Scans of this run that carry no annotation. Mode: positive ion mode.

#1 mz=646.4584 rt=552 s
strong (>30%): 117.0958 389.2537 447.2945 505.3377 644.0826 644.4204 644.7547
medium (5-30%): 175.1384 563.3793 621.4205

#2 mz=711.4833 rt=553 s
strong (>30%): 89.0652 115.0798 117.0954 133.0911 157.1269 175.1374 177.1167 708.1303 708.4641 708.7933

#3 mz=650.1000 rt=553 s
strong (>30%): 650.1006
medium (5-30%): 117.0961 175.1361 389.2500 393.2155 447.2944 505.3343 563.3794 621.4225 648.4392

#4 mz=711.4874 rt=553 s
strong (>30%): 89.0654 99.0855 115.0802 117.0961 133.0898 175.1368 177.1179 708.1257 708.4703 709.4700

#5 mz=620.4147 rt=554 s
strong (>30%): 620.4130
medium (5-30%): 117.0960 133.0908 175.1359 313.2032 389.2545 447.2971 505.3378 563.3813
weak (<5%): 617.3918

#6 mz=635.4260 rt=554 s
strong (>30%): 635.4229
medium (5-30%): 117.0960 175.1381 313.2007 349.1837 389.2533 447.2916 505.3334 563.3804 621.4166

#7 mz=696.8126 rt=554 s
strong (>30%): 89.0655 117.0961 133.0907 157.1265 175.1369 177.1171 233.1778 693.4526 693.7908 694.1212

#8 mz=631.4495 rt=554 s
strong (>30%): 117.0959 389.2539 447.2939 505.3342 563.3767 629.4095 629.7451
medium (5-30%): 133.0923 175.1370 621.4191

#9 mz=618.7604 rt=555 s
strong (>30%): 115.0793 117.0958 175.1363 389.2535 447.2936 505.3364 563.3801 595.3711 615.4017
medium (5-30%): 133.0901

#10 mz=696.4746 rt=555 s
strong (>30%): 117.0955 133.0908 144.0822 175.1367 233.1780 447.2941 693.1135 693.4530 693.7902 694.1232

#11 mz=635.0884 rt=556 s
strong (>30%): 635.0880
medium (5-30%): 117.0958 175.1379 349.1863 389.2523 447.2935 505.3356 563.3755 621.4133 632.4238

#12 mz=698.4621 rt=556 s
strong (>30%): 698.4619
medium (5-30%): 99.0867 117.0960 133.0907 175.1363 447.2898 696.2194 696.4665
weak (<5%): 177.1163 389.2514

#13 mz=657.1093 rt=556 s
strong (>30%): 117.0962 175.1385 447.2928 505.3351 563.3773 634.7573 653.7548 654.0923 654.4291 654.7740

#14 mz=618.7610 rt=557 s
strong (>30%): 117.0957 133.0917 389.2525 425.2655 447.2954 505.3361 563.3788 595.3700 615.4028 615.7408

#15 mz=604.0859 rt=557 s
strong (>30%): 117.0958 133.0910 175.1364 377.2162 389.2546 435.2575 447.2934 505.3328 563.3737 601.0625

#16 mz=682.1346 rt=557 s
strong (>30%): 117.0961 133.0906 175.1374 389.2510 447.2902 505.3307 621.4152 678.7789 679.1127 679.4533

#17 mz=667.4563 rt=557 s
strong (>30%): 87.0496 117.0959 133.0911 175.1371 389.2525 447.2915 505.3352 664.1004 664.4382 664.7708

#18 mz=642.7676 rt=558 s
strong (>30%): 117.0955 175.1359 389.2532 447.2930 505.3372 639.4183 639.7557 640.0921 640.4130 640.9124

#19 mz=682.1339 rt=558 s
strong (>30%): 99.0860 117.0958 133.0906 175.1373 233.1780 389.2514 447.2936 678.7782 679.1107 679.4543

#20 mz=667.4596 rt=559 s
strong (>30%): 87.0493 99.0859 115.0802 117.0959 133.0903 175.1363 447.2941 664.1009 664.4384 664.7680

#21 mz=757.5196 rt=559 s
strong (>30%): 757.5211
medium (5-30%): 117.0957 175.1371 389.2528 447.2949 505.3357 563.3767 621.4200 679.4619
weak (<5%): 186.1281

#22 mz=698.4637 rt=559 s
strong (>30%): 698.4612
medium (5-30%): 117.0959 175.1372 389.2520 447.2933 505.3366 563.3793 621.4182 679.4576 696.2202

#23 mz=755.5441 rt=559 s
strong (>30%): 117.0957 157.1267 175.1367 233.1782 389.2524 447.2946 505.3358 563.3768 621.4195 679.4620

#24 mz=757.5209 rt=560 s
strong (>30%): 757.5207
medium (5-30%): 117.0960 175.1371 389.2524 447.2944 505.3367 563.3779 621.4188 679.4604
weak (<5%): 737.5020

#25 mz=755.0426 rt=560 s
strong (>30%): 117.0958 157.1266 175.1374 233.1782 389.2528 447.2948 505.3354 563.3785 621.4188 679.4604

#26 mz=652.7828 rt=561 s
strong (>30%): 117.0955 133.0909 175.1367 389.2500 447.2934 505.3305 563.3772 621.4160 649.4299 649.7661

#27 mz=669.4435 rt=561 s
strong (>30%): 669.4437
medium (5-30%): 117.0957 175.1360 389.2526 393.2136 440.2717 447.2935 505.3338 563.3775 621.4161

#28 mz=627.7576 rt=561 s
strong (>30%): 117.0964 175.1360 389.2530 447.2935 624.7485 625.0856 625.4205
medium (5-30%): 505.3368 624.4048 625.7458

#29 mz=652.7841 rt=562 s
strong (>30%): 117.0960 133.0916 175.1366 389.2523 447.2916 505.3338 563.3743 621.4167 649.4287 649.7640

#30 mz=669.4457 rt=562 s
strong (>30%): 669.4456
medium (5-30%): 117.0961 133.0896 175.1376 389.2548 393.2100 447.2930 505.3367 563.3763 621.4210

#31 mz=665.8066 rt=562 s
strong (>30%): 663.4341 663.7672 664.1011
medium (5-30%): 117.0960 175.1369 389.2522 447.2927 505.3372 563.3774 621.4173

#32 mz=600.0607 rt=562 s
strong (>30%): 600.0583
medium (5-30%): 117.0961 175.1365 389.2526 447.2947 505.3361 563.3739
weak (<5%): 331.2092 424.2584 453.2802

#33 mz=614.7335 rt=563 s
strong (>30%): 614.7361
medium (5-30%): 117.0960 175.1379 313.2024 389.2545 447.2935 505.3368 563.3802 611.3875 611.8941

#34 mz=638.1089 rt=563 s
strong (>30%): 117.0956 175.1368 389.2536 447.2945 505.3365 621.4161 635.0889 635.4129 635.6586 635.9103

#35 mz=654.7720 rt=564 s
strong (>30%): 654.7706
medium (5-30%): 117.0961 133.0903 175.1367 349.1840 389.2495 447.2915 505.3318 563.3765 621.4161

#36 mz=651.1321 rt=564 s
strong (>30%): 648.7560 649.0913 649.4274
medium (5-30%): 117.0956 175.1373 389.2509 447.2928 505.3327 563.3725 648.6934

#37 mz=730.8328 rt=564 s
strong (>30%): 115.0795 117.0959 133.0903 175.1373 727.1420 727.4768 727.8150 728.1439 728.4951 729.0033

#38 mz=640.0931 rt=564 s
strong (>30%): 640.0944
medium (5-30%): 117.0963 175.1376 389.2535 396.2430 447.2956 505.3343 563.3771 637.4296 637.6812

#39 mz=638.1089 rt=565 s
strong (>30%): 117.0955 175.1369 389.2540 447.2951 505.3358 563.3782 595.3703 621.4193 634.7522 635.4144

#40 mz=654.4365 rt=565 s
strong (>30%): 654.4369
medium (5-30%): 117.0962 175.1373 349.1854 389.2496 447.2888 505.3339 563.3748 621.4207 639.3928

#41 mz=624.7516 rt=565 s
strong (>30%): 624.7510
medium (5-30%): 117.0957 133.0903 175.1367 389.2527 447.2943 505.3350 563.3774 621.4179 622.0340

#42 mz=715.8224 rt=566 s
strong (>30%): 115.0802 117.0960 133.0909 175.1378 712.1316 712.4650 712.8007 713.1380 713.4718
medium (5-30%): 99.0853

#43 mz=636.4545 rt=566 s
strong (>30%): 117.0963 447.2946 634.0819 634.4175 634.7515
medium (5-30%): 175.1371 389.2542 505.3344 563.3796 621.4172

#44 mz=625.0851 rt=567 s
strong (>30%): 625.0848
medium (5-30%): 117.0961 389.2536 447.2942 505.3369 563.3814 621.4188
weak (<5%): 133.0913 175.1376 622.0315

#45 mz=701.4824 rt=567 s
strong (>30%): 117.0956 175.1372 698.1277 698.4537 698.9564
medium (5-30%): 115.0800 133.0902 157.1265 698.7968 699.4596

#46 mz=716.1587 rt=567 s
strong (>30%): 117.0960 175.1374 389.2513 447.2912 505.3338 621.4200 712.4652 712.8010 713.1367
medium (5-30%): 713.4691

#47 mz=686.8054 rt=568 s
strong (>30%): 115.0804 117.0956 133.0906 175.1372 683.4514 683.7847 684.1215 684.4521 684.9607 685.2111

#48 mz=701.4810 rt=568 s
strong (>30%): 117.0956 175.1368 447.2924 563.3746 697.7921 698.1252 698.4539 698.9555
medium (5-30%): 505.3349 699.4587

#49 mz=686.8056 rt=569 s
strong (>30%): 117.0957 133.0910 157.1262 175.1369 447.2921 505.3344 683.4464 683.7856 684.9590 685.2115

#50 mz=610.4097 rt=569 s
strong (>30%): 610.4091
medium (5-30%): 117.0957 389.2513 447.2928 505.3362
weak (<5%): 175.1379 391.2320 468.3010 507.3133 563.3772

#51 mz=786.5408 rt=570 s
strong (>30%): 786.5414
medium (5-30%): 117.0960 389.2531 447.2942 505.3354 563.3773 621.4182 679.4607
weak (<5%): 175.1373 737.5027

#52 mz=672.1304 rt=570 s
strong (>30%): 117.0963 133.0902 175.1366 389.2523 447.2911 563.3778 621.4162 668.7770 669.1099 669.4406

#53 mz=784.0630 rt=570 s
strong (>30%): 117.0956 175.1369 389.2525 447.2945 505.3343 563.3755 780.8473 781.1836 781.5176 781.8516

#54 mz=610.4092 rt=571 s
strong (>30%): 610.4086
medium (5-30%): 117.0957 389.2523 447.2938 505.3336 563.3792
weak (<5%): 175.1364 177.1181 313.1994 331.2122

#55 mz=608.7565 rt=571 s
strong (>30%): 117.0965 389.2519 447.2948 505.3333 563.3760 605.3997 605.7352
medium (5-30%): 175.1366 391.2348 605.0635

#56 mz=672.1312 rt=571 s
strong (>30%): 117.0955 175.1373 389.2515 447.2924 505.3324 563.3784 621.4181 668.7731 669.1090 669.4414

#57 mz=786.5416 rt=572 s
strong (>30%): 786.5419
medium (5-30%): 117.0960 389.2533 447.2945 505.3352 563.3796 621.4180
weak (<5%): 175.1367 679.4603 737.5004

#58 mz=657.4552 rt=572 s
strong (>30%): 117.0961 133.0901 157.1267 175.1368 389.2510 447.2944 563.3763 621.4220 654.1005 654.4345

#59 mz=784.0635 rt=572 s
strong (>30%): 117.0960 175.1371 389.2529 447.2937 505.3370 563.3782 780.8478 781.1818 781.5162 781.8532

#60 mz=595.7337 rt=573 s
strong (>30%): 595.7334
medium (5-30%): 389.2553 447.2949 505.3386
weak (<5%): 117.0964 175.1379 388.2471 446.2867 475.3110 563.3760

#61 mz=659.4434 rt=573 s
strong (>30%): 659.4419
medium (5-30%): 117.0961 175.1365 233.1781 389.2526 425.2646 447.2948 505.3347 563.3762 621.4191

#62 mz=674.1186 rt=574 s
strong (>30%): 674.1185
medium (5-30%): 117.0958 133.0905 175.1364 349.1850 389.2504 447.2891 505.3321 563.3707 621.4179

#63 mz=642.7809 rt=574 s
strong (>30%): 117.0958 157.1266 175.1371 389.2549 447.2945 505.3355 563.3773 639.4224 639.7571 640.4169

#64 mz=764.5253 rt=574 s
strong (>30%): 764.5303
medium (5-30%): 117.0957 175.1377 409.2697 438.2915 447.2950 505.3357 737.5030 761.1655 761.4985

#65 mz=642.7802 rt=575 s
strong (>30%): 117.0960 175.1370 389.2523 447.2944 505.3347 563.3758 621.4192 639.4220 639.7601 640.4142

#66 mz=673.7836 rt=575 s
strong (>30%): 673.7836
medium (5-30%): 117.0957 175.1373 389.2509 418.2571 447.2927 505.3337 563.3751 621.4183 639.3948

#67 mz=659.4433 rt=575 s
strong (>30%): 659.4429
medium (5-30%): 117.0959 175.1374 389.2527 396.2430 447.2946 505.3370 563.3770 621.4194 653.4081

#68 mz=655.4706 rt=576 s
strong (>30%): 653.4278 653.7637
medium (5-30%): 117.0957 175.1368 389.2531 447.2946 505.3371 563.3792 621.4187 629.7566

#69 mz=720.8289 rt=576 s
strong (>30%): 99.0854 117.0956 133.0905 157.1275 175.1369 717.1364 717.4741 717.8099 718.1418 718.4720

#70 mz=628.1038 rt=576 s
strong (>30%): 117.0960 175.1371 389.2522 447.2948 505.3372 563.3752 621.4183 623.3971 624.7506 625.0841

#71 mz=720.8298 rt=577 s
strong (>30%): 99.0860 117.0956 133.0906 157.1275 175.1372 447.2928 717.1404 717.4749 717.8077 718.1437

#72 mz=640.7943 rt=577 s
strong (>30%): 638.7531 639.0889
medium (5-30%): 117.0951 175.1368 389.2537 447.2938 505.3368 563.3783 621.4175 639.1661

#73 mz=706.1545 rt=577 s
strong (>30%): 117.0962 133.0905 157.1263 175.1379 702.7985 703.1341 703.4688 703.8068
medium (5-30%): 99.0863 419.2634

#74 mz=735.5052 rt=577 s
strong (>30%): 117.0953 175.1373 447.2948 505.3354 563.3759 621.4215 731.8149 732.1482 732.4861 732.7465

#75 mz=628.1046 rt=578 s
strong (>30%): 117.0963 175.1374 389.2528 447.2947 505.3348 563.3788 621.4175 623.3972 624.7462 625.0836

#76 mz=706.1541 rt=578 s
strong (>30%): 117.0960 157.1268 175.1372 389.2526 447.2953 563.3760 702.4608 702.7983 703.1347 703.4654

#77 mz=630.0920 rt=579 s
strong (>30%): 630.0910
medium (5-30%): 117.0956 389.2527 447.2947 505.3351 563.3781 621.4203 627.9117 628.1594 628.4120

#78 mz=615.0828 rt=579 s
strong (>30%): 615.0806
medium (5-30%): 117.0952 389.2529 447.2942 505.3352 563.3776
weak (<5%): 175.1372 405.2485 417.2664 579.3726

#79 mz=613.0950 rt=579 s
strong (>30%): 117.0956 175.1369 389.2518 405.2457 446.2873 447.2947 505.3368 563.3779 579.3735 610.0729

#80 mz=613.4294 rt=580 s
strong (>30%): 117.0964 175.1366 331.2114 389.2543 405.2480 447.2947 463.2892 505.3364 563.3799 579.3729

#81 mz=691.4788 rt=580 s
strong (>30%): 117.0963 133.0908 157.1266 175.1365 447.2936 505.3322 563.3766 688.1234 688.4562 688.7930

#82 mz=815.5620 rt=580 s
strong (>30%): 815.5624
medium (5-30%): 389.2545 447.2938 505.3348 563.3768 621.4202 679.4606 812.8919 813.2253 813.5627

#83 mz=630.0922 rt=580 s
strong (>30%): 630.0911
medium (5-30%): 117.0956 175.1376 389.2522 410.2623 439.2794 447.2946 505.3345 563.3765 621.4180

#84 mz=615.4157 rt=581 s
strong (>30%): 615.4153
medium (5-30%): 117.0966 175.1378 389.2531 405.2476 417.2678 446.2870 447.2948 505.3372 563.3761

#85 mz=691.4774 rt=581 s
strong (>30%): 117.0963 175.1371 389.2510 447.2912 505.3323 563.3749 621.4171 687.7870 688.1218 688.4580

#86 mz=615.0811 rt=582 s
strong (>30%): 615.0814
medium (5-30%): 117.0952 389.2540 447.2950 505.3364 563.3792
weak (<5%): 405.2459 446.2884 463.2884 579.3749

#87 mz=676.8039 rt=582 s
strong (>30%): 117.0959 175.1373 389.2533 447.2940 673.4492 673.7828 673.9557 674.1167 674.2063 674.4540

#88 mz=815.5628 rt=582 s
strong (>30%): 815.5624
medium (5-30%): 389.2538 447.2943 505.3353 563.3779 621.4190 679.4623 812.8928 813.2278 813.5613

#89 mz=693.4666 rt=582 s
strong (>30%): 693.4643
medium (5-30%): 117.0961 133.0903 389.2517 447.2894 476.2995 505.3289 563.3754 621.4152 679.4605

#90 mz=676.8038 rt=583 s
strong (>30%): 117.0962 175.1369 389.2538 447.2953 505.3349 673.4484 673.7797 673.9540 674.2066 674.4568

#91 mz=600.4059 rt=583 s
strong (>30%): 600.4056
medium (5-30%): 389.2544 447.2946 505.3356
weak (<5%): 117.0959 313.2010 477.3076 535.3472 563.3775 593.3866

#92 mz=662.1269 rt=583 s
strong (>30%): 117.0958 175.1372 389.2535 447.2937 505.3365 563.3767 621.4180 658.7697 659.1062 659.4430

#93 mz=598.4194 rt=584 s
strong (>30%): 117.0956 389.2531 419.2614 424.2757 447.2961 453.2932 505.3364 563.3783 593.3880 595.3880

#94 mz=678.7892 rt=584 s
strong (>30%): 678.7889
medium (5-30%): 117.0957 175.1367 389.2533 447.2951 505.3355 563.3783 621.4174 675.4456 675.9525

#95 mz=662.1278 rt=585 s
strong (>30%): 117.0958 157.1274 175.1377 389.2544 447.2960 505.3368 563.3782 621.4174 658.7725 659.1039

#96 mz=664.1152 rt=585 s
strong (>30%): 664.1147
medium (5-30%): 117.0958 175.1371 389.2542 432.2738 447.2926 461.2952 505.3360 563.3773 621.4193

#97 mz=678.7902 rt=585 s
strong (>30%): 678.7907
medium (5-30%): 117.0963 175.1372 389.2526 447.2940 454.2840 505.3364 563.3769 621.4198 653.4088

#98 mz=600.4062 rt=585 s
strong (>30%): 600.4073
medium (5-30%): 389.2542 447.2973 505.3358
weak (<5%): 117.0964 419.2623 424.2770 453.2962 563.3784 593.3892

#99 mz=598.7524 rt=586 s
strong (>30%): 117.0966 175.1367 389.2526 419.2636 447.2922 477.3082 505.3378 563.3810 593.3873 595.3945

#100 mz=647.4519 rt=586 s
strong (>30%): 117.0963 175.1377 389.2548 391.2335 447.2947 505.3356 563.3788 621.4210 644.0975 644.4307

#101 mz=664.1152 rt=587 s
strong (>30%): 664.1150
medium (5-30%): 117.0962 175.1373 389.2541 432.2741 447.2949 461.2936 505.3362 563.3780 621.4201

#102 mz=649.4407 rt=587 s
strong (>30%): 649.4388
medium (5-30%): 117.0960 175.1380 389.2534 439.2792 447.2944 468.3014 505.3368 563.3771 621.4219

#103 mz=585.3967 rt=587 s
strong (>30%): 585.3965
medium (5-30%): 389.2522 447.2961
weak (<5%): 117.0963 431.2833 433.2824 491.3214 505.3372 563.3791 582.3690

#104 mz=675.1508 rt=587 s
strong (>30%): 672.7772 673.1123 673.4468
medium (5-30%): 117.0960 389.2529 447.2963 505.3370 563.3771 649.1063 649.4388

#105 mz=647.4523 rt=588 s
strong (>30%): 117.0960 175.1370 389.2546 447.2958 505.3378 563.3790 621.4182 623.4003 644.0960 644.4319

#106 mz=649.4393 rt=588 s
strong (>30%): 649.4390
medium (5-30%): 117.0957 175.1367 389.2535 410.2606 447.2942 468.3013 505.3360 563.3813 621.4196

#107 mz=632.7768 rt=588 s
strong (>30%): 117.0960 175.1369 389.2537 405.2493 447.2949 505.3359 563.3770 621.4214 629.4221 629.7571

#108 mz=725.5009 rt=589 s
strong (>30%): 99.0857 117.0961 133.0909 157.1273 175.1375 447.2913 721.8105 722.1472 722.4814 722.8140

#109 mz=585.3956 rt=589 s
strong (>30%): 585.3967
weak (<5%): 117.0959 313.1990 375.2405 389.2549 433.2788 447.2936 491.3210 505.3368 549.3634

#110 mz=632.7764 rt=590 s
strong (>30%): 117.0956 175.1372 388.2455 389.2537 405.2498 447.2947 463.2884 505.3352 563.3790 621.4193

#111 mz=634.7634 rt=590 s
strong (>30%): 634.7624
medium (5-30%): 117.0957 389.2529 446.2870 447.2939 475.3073 505.3363 563.3768 621.4198 631.6637

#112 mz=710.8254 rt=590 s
strong (>30%): 99.0857 117.0957 133.0908 175.1370 389.2511 563.3735 707.1332 707.4682 707.8044 708.1408

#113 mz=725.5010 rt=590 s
strong (>30%): 117.0958 175.1364 447.2928 505.3337 563.3759 621.4167 679.4611 721.8099 722.1419 722.4784

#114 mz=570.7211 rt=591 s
strong (>30%): 570.7211
medium (5-30%): 447.2959
weak (<5%): 117.0949 313.2016 331.2141 351.2314 389.2568 409.2679 505.3381 563.3796

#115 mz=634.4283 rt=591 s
strong (>30%): 634.4281
medium (5-30%): 117.0958 389.2534 447.2942 505.3360 563.3782 621.4164
weak (<5%): 405.2464 463.2898 579.3726

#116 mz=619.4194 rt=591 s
strong (>30%): 619.4179
medium (5-30%): 389.2536 447.2937 505.3344
weak (<5%): 117.0955 419.2645 424.2733 453.2938 563.3768 593.3882

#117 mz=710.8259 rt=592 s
strong (>30%): 117.0959 175.1367 389.2496 447.2915 505.3292 563.3742 621.4160 707.1324 707.4691 707.8049

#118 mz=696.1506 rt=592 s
strong (>30%): 117.0956 175.1370 447.2954 505.3360 621.4164 679.4626 692.4595 692.7966 693.1280 693.4645

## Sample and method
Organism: Mus musculus
Mass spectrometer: impact
Preparation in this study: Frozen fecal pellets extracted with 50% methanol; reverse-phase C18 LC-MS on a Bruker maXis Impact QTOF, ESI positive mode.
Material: feces
Latitude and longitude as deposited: 32.84 N, 117.26 W
Extract: 50% methanol
Infection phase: post
Time: day 35 post-infection
Method: LC-MS C18 positive ESI, maXis Impact
Health: healthy
Treatment: uninfected control
